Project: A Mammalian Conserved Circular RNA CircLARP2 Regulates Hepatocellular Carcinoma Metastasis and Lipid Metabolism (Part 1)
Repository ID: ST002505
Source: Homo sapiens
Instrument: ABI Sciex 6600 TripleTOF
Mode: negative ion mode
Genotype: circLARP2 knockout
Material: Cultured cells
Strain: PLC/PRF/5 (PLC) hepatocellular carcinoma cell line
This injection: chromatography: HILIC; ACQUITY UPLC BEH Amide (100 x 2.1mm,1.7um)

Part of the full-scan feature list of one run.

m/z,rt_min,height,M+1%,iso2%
288.937,7.94,1.2e5,-,-
774.469,7.94,1.2e5,-,-
920.447,7.96,5.5e5,-,-
712.471,7.96,5.0e5,39,38
780.459,7.96,3.6e5,-,-
230.956,7.96,3.4e5,-,-
739.490,7.96,2.3e5,-,-
806.462,7.96,1.4e5,-,-
940.571,7.97,6.8e5,51,-
794.559,7.97,3.7e5,50,-
975.525,7.97,2.5e5,-,-
868.572,7.97,2.3e5,72,-
1257.734,7.97,1.9e5,-,-
710.479,7.99,1.2e5,-,-
1423.052,8.01,6.2e5,79,-
949.515,8.01,5.4e5,50,-
916.536,8.01,4.2e5,-,-
803.511,8.01,3.7e5,-,-
810.531,8.01,3.1e5,-,-
1491.039,8.01,3.0e5,103,-
1017.504,8.01,1.8e5,-,-
805.511,8.01,1.7e5,-,-
875.511,8.03,9.3e5,45,-
735.524,8.03,6.0e5,55,61
792.543,8.03,4.2e5,42,-
745.922,8.03,2.3e5,46,-
869.523,8.03,1.4e5,-,-
984.524,8.03,1.3e5,-,-
1514.094,8.04,6.4e5,84,40
943.499,8.04,5.5e5,42,-
845.536,8.04,4.6e5,51,-
762.544,8.04,3.7e5,-,-
898.564,8.04,3.6e5,49,-
1582.077,8.04,3.1e5,89,-
1011.486,8.06,3.4e5,-,-
917.539,8.06,3.1e5,-,-
828.483,8.06,2.4e5,-,-
745.169,8.06,2.1e5,-,-
526.449,8.06,2.1e5,-,-
337.312,8.08,3.1e5,-,-
1356.805,8.09,1.2e6,81,36
1449.067,8.09,8.9e5,95,54
924.579,8.09,1.7e5,-,-
732.526,8.09,1.3e5,-,-
738.485,8.11,6.6e5,43,30
946.461,8.11,4.7e5,51,-
1517.058,8.11,4.2e5,103,57
765.505,8.11,2.6e5,-,-
760.491,8.11,1.7e5,-,-
1585.043,8.11,1.4e5,-,-
1452.032,8.13,1.0e6,79,33
952.478,8.13,5.1e5,60,-
858.596,8.13,4.6e5,69,-
1520.018,8.13,4.5e5,87,74
706.469,8.13,2.8e5,-,-
748.136,8.13,2.2e5,-,-
800.478,8.13,1.5e5,-,-
878.475,8.15,5.3e5,59,-
763.562,8.15,3.2e5,-,-
1589.011,8.15,2.4e5,-,-
832.477,8.15,2.2e5,-,-
1014.449,8.16,2.8e5,-,-
760.552,8.16,2.4e5,-,-
837.550,8.16,1.4e5,-,-
854.498,8.18,4.3e5,55,-
866.519,8.18,4.1e5,62,-
1537.035,8.18,2.6e5,93,-
895.538,8.18,1.6e5,-,-
901.510,8.20,8.9e5,43,-
734.479,8.20,8.1e5,53,-
993.496,8.20,7.4e5,48,-
1561.036,8.20,4.3e5,101,68
1153.725,8.20,2.5e5,-,-
969.496,8.20,2.5e5,-,-
987.479,8.22,4.1e5,40,-
1061.483,8.22,2.7e5,-,-
712.540,8.22,2.6e5,-,-
758.544,8.24,4.3e5,-,-
738.517,8.24,3.7e5,-,-
233.155,8.24,1.3e5,-,-
782.558,8.25,1.0e6,41,-
778.564,8.27,3.4e5,-,-
1013.495,8.29,6.3e5,58,-
552.465,8.29,3.9e5,35,-
1505.066,8.29,3.9e5,-,-
1587.053,8.29,3.5e5,120,-
693.473,8.29,3.0e5,-,-
1368.803,8.29,2.3e5,90,-
634.447,8.29,2.1e5,-,-
912.513,8.29,1.9e5,-,-
1035.483,8.29,1.6e5,-,-
657.500,8.29,1.4e5,-,-
1019.512,8.31,8.7e5,73,23
1613.069,8.31,7.6e5,106,54
1768.081,8.31,5.3e5,62,44
1054.657,8.31,3.9e5,61,-
1681.058,8.31,3.3e5,98,38
1478.048,8.31,3.2e5,79,-
1081.482,8.31,2.9e5,50,-
967.496,8.31,1.8e5,-,-
